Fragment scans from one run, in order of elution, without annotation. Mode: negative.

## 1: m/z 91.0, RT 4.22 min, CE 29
strong (>30%): 90.6

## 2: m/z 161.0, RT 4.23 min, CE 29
strong (>30%): 72.8 88.8 100.8 112.8 116.7 130.8 132.8 160.9
medium (5-30%): 82.6 96.9

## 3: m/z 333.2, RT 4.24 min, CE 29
strong (>30%): 271.2 287.2 315.1
medium (5-30%): 201.2 219.1 246.1 269.3 272.3 289.1 316.1

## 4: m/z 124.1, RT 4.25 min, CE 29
strong (>30%): 61.7 79.9 104.9 123.8
medium (5-30%): 79.1 90.7 91.8 92.9 103.8 106.1

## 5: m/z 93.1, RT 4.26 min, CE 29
strong (>30%): 92.8
weak (<5%): 61.9 73.0

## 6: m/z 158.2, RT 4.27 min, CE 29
strong (>30%): 158.1
medium (5-30%): 157.1

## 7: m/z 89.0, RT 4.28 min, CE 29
strong (>30%): 88.7
medium (5-30%): 87.8

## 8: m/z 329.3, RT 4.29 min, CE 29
strong (>30%): 183.0 311.3
medium (5-30%): 184.1 195.1 293.1 312.2
weak (<5%): 144.9 213.2

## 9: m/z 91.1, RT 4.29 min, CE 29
strong (>30%): 90.7
weak (<5%): 59.0 59.9 71.0

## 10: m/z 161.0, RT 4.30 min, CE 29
strong (>30%): 72.7 88.8 96.8 100.8 112.8 116.8 130.8 132.8 161.1
medium (5-30%): 142.9

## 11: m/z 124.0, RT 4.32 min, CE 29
strong (>30%): 61.7 79.6 104.9 123.9
medium (5-30%): 59.8 90.7 91.9 103.8 105.9
weak (<5%): 96.7

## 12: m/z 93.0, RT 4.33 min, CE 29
strong (>30%): 92.7
weak (<5%): 60.9 73.9

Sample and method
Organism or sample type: Nicotiana tabacum
Sample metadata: material: leaf; strain: White Burley; method: LC-MS negative ion mode, Thermo LTQ
Dataset: M-CMV infected Nicotiana tabacum
